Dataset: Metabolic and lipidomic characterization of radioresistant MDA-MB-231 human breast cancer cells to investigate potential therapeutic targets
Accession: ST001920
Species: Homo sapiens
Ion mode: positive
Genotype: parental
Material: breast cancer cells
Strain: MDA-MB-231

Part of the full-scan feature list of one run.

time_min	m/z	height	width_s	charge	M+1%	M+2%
1.69	586.0	1.5e4	1	-	-	-
1.69	678.5	1.5e4	1	-	-	-
1.69	820.5	2.1e4	3	-	-	-
1.69	797.7	1.6e4	2	-	-	-
1.69	776.2	1.5e4	14	-	-	-
1.70	585.2	2.3e4	2	-	-	-
1.70	616.8	1.9e4	2	1	60	-
1.70	614.1	1.8e4	1	-	-	-
1.70	809.6	1.7e4	2	-	-	-
1.70	842.7	1.7e4	2	-	-	-
1.70	576.1	1.5e4	2	-	-	-
1.70	520.8	1.5e4	1	-	-	-
1.70	840.7	1.5e4	2	1	82	-
1.70	580.4	1.5e4	3	-	-	-
1.70	646.8	1.5e4	4	1	64	-
1.70	1009.7	3.1e4	4	-	-	-
1.70	822.7	2.8e4	2	1	72	-
1.70	820.9	2.7e4	1	-	-	-
1.70	594.9	2.7e4	7	-	-	-
1.70	1034.3	2.6e4	1	1	75	-
1.70	592.8	2.5e4	3	-	-	-
1.70	585.0	2.4e4	2	-	-	-
1.70	833.5	2.3e4	4	-	-	-
1.70	593.2	2.2e4	1	-	-	-
1.70	985.1	2.2e4	1	-	-	-
1.70	718.4	2.1e4	3	-	-	-
1.70	594.3	2.1e4	1	-	-	-
1.70	768.5	2.0e4	5	1	53	-
1.70	796.7	2.0e4	2	-	-	-
1.70	824.0	2.0e4	1	-	-	-
1.70	706.4	2.0e4	2	-	-	-
1.70	532.0	1.9e4	2	-	-	-
1.70	578.0	1.9e4	6	-	-	-
1.70	831.5	1.9e4	1	-	-	-
1.70	834.9	1.9e4	7	1	74	-
1.70	611.9	1.9e4	1	-	-	-
1.70	809.2	1.8e4	1	-	-	-
1.70	647.3	1.8e4	6	-	-	-
1.70	1072.7	1.8e4	1	1	55	-
1.70	895.5	1.8e4	2	-	-	-
1.70	1036.7	1.7e4	4	-	-	-
1.70	1069.0	1.7e4	2	1	74	-
1.70	596.8	1.7e4	2	-	-	-
1.70	677.1	1.7e4	3	-	-	-
1.70	831.0	1.6e4	4	-	-	-
1.70	627.0	1.6e4	3	-	-	-
1.70	850.2	1.6e4	2	-	-	-
1.70	1072.3	1.6e4	1	-	-	-
1.70	748.2	1.5e4	2	-	-	-
1.70	627.8	1.5e4	2	-	-	-
1.70	1039.9	1.5e4	3	-	-	-
1.70	1057.0	1.5e4	2	1	81	-
1.70	812.3	1.4e4	3	-	-	-
1.71	834.7	3.0e4	2	-	-	-
1.71	785.2	2.9e4	1	-	-	-
1.71	782.7	2.9e4	6	1	68	-
1.71	610.7	2.7e4	10	-	-	-
1.71	1041.4	2.6e4	1	1	65	-
1.71	608.2	2.6e4	1	-	-	-
1.71	810.8	2.5e4	1	-	-	-
1.71	784.4	2.5e4	2	-	-	-
1.71	1036.2	2.5e4	5	-	-	-
1.71	720.4	2.4e4	6	-	-	-
1.71	833.6	2.4e4	6	-	-	-
1.71	824.6	2.4e4	1	1	83	-
1.71	1042.1	2.2e4	2	-	-	-
1.71	578.1	2.1e4	3	-	-	-
1.71	794.4	2.1e4	1	1	72	-
1.71	799.4	2.1e4	2	-	-	-
1.71	579.0	2.1e4	4	-	-	-
1.71	799.0	2.1e4	1	-	-	-
1.71	625.4	2.0e4	1	-	-	-
1.71	796.1	1.9e4	2	-	-	-
1.71	816.3	1.9e4	3	-	-	-
1.71	805.5	1.8e4	4	-	-	-
1.71	633.1	1.8e4	1	-	-	-
1.71	627.2	1.8e4	2	-	-	-
1.71	504.5	1.8e4	2	-	-	-
1.71	759.1	1.8e4	2	-	-	-
1.71	798.2	1.8e4	5	-	-	-
1.71	616.4	1.7e4	1	-	-	-
1.71	985.7	1.7e4	1	1	64	-
1.71	598.7	1.7e4	2	-	-	-
1.71	770.6	1.7e4	1	-	-	-
1.71	766.4	1.6e4	2	-	-	-
1.71	744.6	1.6e4	5	-	-	-
1.71	840.8	1.6e4	0	1	77	-
1.71	632.5	1.6e4	7	1	54	-
1.71	1028.1	1.6e4	1	-	-	-
1.71	624.6	1.6e4	2	-	-	-
1.71	1032.4	1.6e4	2	-	-	-
1.71	846.3	1.6e4	2	1	62	-
1.71	1057.3	1.5e4	2	1	79	-
1.71	842.1	1.5e4	2	-	-	-
1.71	680.3	1.5e4	6	1	67	-
1.71	807.1	1.5e4	1	-	-	-
1.71	813.7	1.5e4	2	-	-	-
1.71	814.1	1.5e4	11	-	-	-
1.71	1054.1	1.5e4	2	1	100	-
1.71	769.3	1.5e4	6	-	-	-
1.71	793.4	1.5e4	1	-	-	-
1.71	829.3	1.5e4	6	-	-	-
1.71	592.3	1.5e4	6	-	-	-
1.71	760.0	2.9e4	1	-	-	-
1.71	759.4	2.7e4	4	-	-	-
1.71	762.7	2.3e4	2	-	-	-
1.71	579.7	1.9e4	1	-	-	-
1.71	593.7	1.8e4	2	-	-	-
1.71	1042.4	1.7e4	2	1	100	-
1.71	595.9	1.7e4	13	-	-	-
1.71	780.8	1.6e4	1	-	-	-
1.71	1034.0	1.5e4	3	1	92	-
1.72	798.5	2.3e4	3	-	-	-
1.72	626.7	2.1e4	3	-	-	-
1.72	719.8	1.7e4	8	-	-	-
1.72	896.8	1.5e4	6	-	-	-
1.72	816.5	2.3e4	3	-	-	-
1.72	641.0	1.6e4	4	-	-	-
1.72	720.4	2.7e4	5	1	52	-
1.72	608.9	2.7e4	4	-	-	-
1.72	835.2	2.0e4	3	-	-	-
1.72	895.9	1.9e4	3	1	46	-
1.72	624.9	1.8e4	3	-	-	-
1.72	623.0	1.8e4	5	-	-	-
1.72	832.0	1.7e4	3	-	-	-
1.72	643.0	1.6e4	3	1	66	-
1.72	1036.3	1.6e4	3	-	-	-
1.72	1085.1	1.6e4	3	-	-	-
1.72	575.9	1.5e4	3	-	-	-
1.72	770.7	1.5e4	5	-	-	-
1.73	594.6	2.6e4	8	-	-	-
1.73	600.8	1.8e4	5	-	-	-
1.74	746.8	2.8e4	2	-	-	-
1.74	617.0	2.4e4	3	1	39	-
1.74	616.0	2.2e4	3	-	-	-
1.74	577.0	1.9e4	5	-	-	-
1.74	808.8	1.8e4	2	-	-	-
1.74	586.3	1.6e4	1	-	-	-
1.74	585.4	1.5e4	2	-	-	-
1.74	606.3	1.5e4	6	-	-	-
1.74	785.5	2.8e4	2	-	-	-
1.74	578.6	2.1e4	3	-	-	-
1.74	768.8	1.7e4	6	-	-	-
1.74	631.2	1.7e4	2	-	-	-
1.74	755.6	1.6e4	1	1	68	-
1.74	612.6	1.6e4	8	-	-	-
1.75	615.1	2.9e4	2	1	51	-
1.75	613.0	2.8e4	1	1	39	-
1.75	823.1	2.7e4	3	-	-	-
1.75	633.2	2.7e4	6	1	44	-
1.75	630.9	2.6e4	5	-	-	-
1.75	625.2	2.6e4	4	-	-	-
1.75	833.0	2.4e4	5	-	-	-
1.75	632.9	2.4e4	5	-	-	-
1.75	617.2	2.3e4	2	1	41	-
1.75	563.4	2.2e4	2	-	-	-
1.75	815.0	2.0e4	2	-	-	-
1.75	614.2	1.9e4	2	-	-	-
1.75	825.9	1.8e4	3	-	-	-
1.75	599.0	1.8e4	7	-	-	-
1.75	576.7	1.8e4	2	-	-	-
1.75	628.9	1.8e4	2	-	-	-
1.75	816.0	1.8e4	2	-	-	-
1.75	626.1	1.7e4	5	-	-	-
1.75	1040.2	1.7e4	2	-	-	-
1.75	1034.2	1.7e4	3	-	-	-
1.75	1168.3	1.7e4	2	-	-	-
1.75	504.6	1.6e4	4	-	-	-
1.75	704.4	1.5e4	4	-	-	-
1.75	774.5	1.5e4	3	-	-	-
1.75	822.0	1.5e4	3	-	-	-
1.75	718.6	2.3e4	3	-	-	-
1.75	595.4	2.1e4	5	1	58	-
1.75	796.9	2.0e4	6	-	-	-
1.75	600.3	2.0e4	2	1	60	-
1.75	648.6	1.9e4	3	-	-	-
1.75	799.1	1.9e4	3	-	-	-
1.75	629.2	1.8e4	4	-	-	-
1.75	783.7	1.8e4	5	-	-	-
1.75	705.4	1.7e4	2	-	-	-
1.75	607.2	1.7e4	5	-	-	-
1.75	758.0	1.7e4	4	-	-	-
1.75	735.6	1.6e4	8	-	-	-
1.75	531.9	1.5e4	2	-	-	-
1.75	1014.4	2.7e4	2	-	-	-
1.75	985.3	2.4e4	2	-	-	-
1.75	821.4	2.3e4	5	-	-	-
1.75	840.9	2.1e4	4	-	-	-
1.75	1044.1	1.9e4	3	1	81	-
1.75	776.1	1.6e4	2	-	-	-
1.75	1036.7	1.6e4	1	-	-	-
1.75	896.7	1.5e4	2	-	-	-
1.75	657.2	1.5e4	2	-	-	-
1.75	778.2	1.5e4	4	-	-	-
1.75	834.1	1.5e4	5	-	-	-
1.77	759.0	2.9e4	5	-	-	-
1.77	761.2	2.9e4	5	1	66	-
1.77	759.8	2.4e4	4	-	-	-
1.77	563.2	2.0e4	8	1	57	-
1.77	833.8	1.7e4	6	-	-	-
1.77	721.5	1.5e4	4	-	-	-
1.77	823.3	2.8e4	2	-	-	-
1.77	609.7	2.8e4	6	-	-	-
1.77	617.4	2.7e4	2	1	42	-
1.77	613.3	2.6e4	5	-	-	-
1.77	613.6	2.6e4	2	-	-	-
1.77	601.3	2.4e4	1	1	35	-
1.77	563.6	2.0e4	6	1	55	-
1.77	822.3	2.0e4	7	-	-	-
1.77	626.5	1.9e4	6	-	-	-
1.77	1044.5	1.9e4	5	-	-	-
1.77	841.1	1.9e4	6	-	-	-
1.77	614.5	1.8e4	4	-	-	-
1.77	633.6	1.8e4	3	-	-	-
1.77	599.4	1.8e4	3	-	-	-
1.77	719.0	1.7e4	3	-	-	-
1.77	841.3	1.5e4	3	-	-	-
1.77	631.8	1.5e4	5	-	-	-
1.77	647.6	1.5e4	2	-	-	-
1.77	619.2	1.5e4	2	-	-	-
1.77	780.8	1.5e4	2	-	-	-
1.77	580.2	1.5e4	2	-	-	-
1.78	806.1	2.9e4	4	-	-	-
1.78	807.6	2.2e4	4	-	-	-
1.78	790.9	2.0e4	3	-	-	-
1.78	1015.1	2.0e4	2	-	-	-
1.78	820.4	1.9e4	2	-	-	-
1.78	821.9	1.9e4	2	-	-	-
1.78	764.4	1.7e4	2	-	-	-
1.82	508.4	1.6e4	5	-	-	-
1.82	763.3	2.7e4	3	-	-	-
1.82	789.9	2.5e4	1	-	-	-
1.82	790.3	2.2e4	3	-	-	-
1.83	758.1	2.1e4	1	-	-	-
1.83	1027.7	1.7e4	4	-	-	-
1.83	1013.8	3.0e4	1	-	-	-
1.83	585.0	2.5e4	3	-	-	-
1.83	815.0	2.4e4	10	-	-	-
1.83	1008.8	2.3e4	6	-	-	-
1.83	768.5	1.8e4	6	-	-	-
1.83	735.6	1.8e4	7	-	-	-
1.83	797.0	1.7e4	2	-	-	-
1.83	774.5	1.7e4	4	-	-	-
1.83	1008.5	1.7e4	1	-	-	-
1.83	783.6	1.4e4	2	-	-	-
1.83	832.6	2.1e4	3	-	-	-
1.83	806.5	1.9e4	2	-	-	-
1.83	1035.3	1.8e4	5	-	-	-
1.83	640.9	1.7e4	5	-	-	-
1.83	1070.2	1.6e4	3	-	-	-
1.83	594.8	3.0e4	5	-	-	-
1.83	1009.4	2.9e4	2	-	-	-
1.83	720.4	2.4e4	4	-	-	-
1.83	985.2	2.4e4	2	-	-	-
1.83	593.3	2.2e4	3	-	-	-
1.83	799.4	2.1e4	10	-	-	-
1.83	815.8	1.9e4	6	-	-	-
1.83	810.4	1.9e4	3	-	-	-
1.83	631.1	1.9e4	4	-	-	-
1.83	768.3	1.8e4	3	1	67	-
1.83	796.4	1.8e4	5	1	73	-
1.83	734.2	1.8e4	2	-	-	-
1.83	773.3	1.7e4	4	-	-	-
1.83	1057.3	1.7e4	2	-	-	-
1.83	783.0	1.7e4	2	1	76	-
1.83	607.8	1.5e4	3	-	-	-
1.83	793.4	1.5e4	2	-	-	-
1.83	596.4	1.5e4	4	-	-	-
1.84	784.8	2.8e4	4	-	-	-
1.84	591.1	2.3e4	1	1	58	-
1.84	814.4	2.3e4	2	-	-	-
1.84	611.4	2.3e4	4	-	-	-
1.84	614.9	2.2e4	4	-	-	-
1.84	815.6	2.2e4	2	-	-	-
1.84	832.8	2.1e4	6	1	77	-
1.84	576.6	2.1e4	3	-	-	-
1.84	1036.6	2.1e4	2	1	63	-
1.84	631.0	2.0e4	2	-	-	-
1.84	594.2	1.9e4	7	-	-	-
1.84	592.5	1.9e4	3	-	-	-
1.84	831.1	1.9e4	4	-	-	-
1.84	607.3	1.9e4	5	-	-	-
1.84	822.8	1.9e4	2	-	-	-
1.84	1034.4	1.8e4	5	1	102	-
1.84	613.2	1.7e4	2	-	-	-
1.84	776.6	1.7e4	2	-	-	-
1.84	831.6	1.7e4	3	-	-	-
1.84	1071.7	1.7e4	4	-	-	-
1.84	592.3	1.6e4	2	-	-	-
1.84	626.5	1.6e4	5	-	-	-
1.84	776.9	1.5e4	4	-	-	-
1.84	628.7	1.5e4	3	-	-	-
1.84	522.3	1.5e4	3	-	-	-
1.84	812.2	1.4e4	10	-	-	-
1.84	820.5	3.0e4	6	-	-	-
1.84	823.1	2.8e4	3	-	-	-
1.84	817.4	2.7e4	4	-	-	-
1.84	821.0	2.3e4	6	-	-	-
1.84	895.8	2.2e4	3	1	56	-
1.84	814.7	2.1e4	4	-	-	-
1.84	1043.1	1.9e4	4	-	-	-
1.84	825.5	1.9e4	6	-	-	-
1.84	796.2	1.8e4	3	-	-	-
1.84	579.3	1.7e4	3	-	-	-
1.84	895.1	1.6e4	2	-	-	-
1.84	680.2	1.6e4	2	-	-	-
1.84	576.3	1.5e4	4	-	-	-
1.84	896.2	1.5e4	3	-	-	-
1.84	1169.4	1.5e4	4	-	-	-
1.84	811.1	1.5e4	3	-	-	-
1.85	594.5	2.4e4	4	-	-	-
1.85	578.5	2.4e4	3	1	54	-
1.85	633.1	1.5e4	4	-	-	-
1.86	733.9	2.1e4	3	-	-	-
1.86	754.7	1.7e4	2	-	-	-
1.86	1087.4	1.5e4	2	-	-	-
1.86	806.1	2.6e4	3	-	-	-
1.86	509.0	1.8e4	1	-	-	-
1.86	735.1	1.7e4	3	-	-	-
1.86	610.2	2.5e4	3	-	-	-
1.86	720.7	2.4e4	3	1	49	-
1.86	592.8	2.0e4	3	-	-	-
1.86	784.2	1.5e4	4	-	-	-
1.86	985.7	2.4e4	2	-	-	-
1.86	817.0	2.4e4	4	-	-	-
1.86	809.3	2.3e4	3	-	-	-
1.86	824.8	2.1e4	3	-	-	-
1.86	817.7	2.0e4	5	-	-	-
1.86	611.7	2.0e4	6	-	-	-
1.86	598.4	1.9e4	2	-	-	-
1.86	774.6	1.8e4	1	-	-	-
1.86	984.8	1.8e4	4	-	-	-
1.86	775.2	1.8e4	4	-	-	-
1.86	840.9	1.8e4	4	1	77	-
1.86	1033.0	1.8e4	1	-	-	-
1.86	730.8	1.7e4	2	-	-	-
1.86	628.9	1.7e4	6	-	-	-
1.86	754.5	1.6e4	4	-	-	-
1.86	599.9	1.6e4	4	-	-	-
1.86	579.6	1.6e4	6	1	55	-
1.86	756.6	1.5e4	3	-	-	-
1.86	564.0	1.5e4	3	-	-	-
1.86	625.6	1.5e4	5	-	-	-
1.86	522.5	1.5e4	5	-	-	-
1.86	595.1	2.7e4	4	-	-	-
1.86	609.2	2.6e4	3	-	-	-
1.86	800.0	2.5e4	4	-	-	-
1.86	610.8	2.4e4	2	-	-	-
1.86	626.9	2.2e4	3	1	56	-
1.86	563.4	2.1e4	2	-	-	-
1.86	774.9	2.0e4	3	-	-	-
1.86	563.2	2.0e4	7	-	-	-
1.86	746.8	2.0e4	2	-	-	-
1.86	772.6	1.9e4	3	-	-	-
1.86	1033.3	1.9e4	1	-	-	-
1.86	1038.6	1.7e4	4	-	-	-
1.86	809.7	1.6e4	4	-	-	-
1.86	480.7	1.5e4	8	-	-	-
1.86	839.5	1.5e4	6	-	-	-
1.86	533.2	1.5e4	5	-	-	-
1.86	718.7	1.5e4	4	-	-	-
1.87	608.9	3.1e4	4	-	-	-
1.87	822.6	2.8e4	3	1	76	-
1.87	734.5	2.7e4	5	-	-	-
1.87	1042.3	2.5e4	1	-	-	-
1.87	744.5	2.3e4	3	-	-	-
1.87	585.2	2.2e4	1	-	-	-
1.87	1041.3	2.2e4	9	1	95	-
1.87	831.9	2.1e4	1	-	-	-
1.87	775.4	2.1e4	3	-	-	-
1.87	795.6	2.0e4	4	-	-	-
1.87	798.9	1.9e4	9	-	-	-
1.87	1033.8	1.9e4	1	-	-	-
1.87	626.1	1.9e4	6	-	-	-
1.87	596.0	1.9e4	3	1	59	-
1.87	812.4	1.8e4	1	-	-	-
1.87	794.5	1.8e4	6	1	75	-
1.87	522.8	1.8e4	3	-	-	-
1.87	1040.7	1.8e4	4	-	-	-
1.87	796.6	1.7e4	2	1	69	-
1.87	615.9	1.7e4	5	-	-	-
1.87	775.8	1.7e4	4	-	-	-
1.87	831.7	1.7e4	1	-	-	-
1.87	565.2	1.7e4	3	-	-	-
1.87	780.4	1.6e4	3	1	53	-
1.87	774.2	1.6e4	4	-	-	-
1.87	537.0	1.5e4	6	-	-	-
1.87	780.6	1.5e4	4	1	57	-
1.87	638.8	1.4e4	1	-	-	-
1.87	578.8	2.6e4	1	-	-	-
1.87	532.1	2.3e4	6	-	-	-
1.87	799.1	2.1e4	1	-	-	-
1.87	747.5	1.8e4	4	-	-	-
1.87	598.8	1.7e4	3	-	-	-
1.87	789.8	2.9e4	3	-	-	-
1.87	790.5	2.7e4	1	-	-	-
1.87	763.9	2.5e4	1	-	-	-
1.87	792.7	1.9e4	7	-	-	-
1.87	793.1	1.7e4	1	-	-	-
1.87	1015.8	1.4e4	3	1	71	-
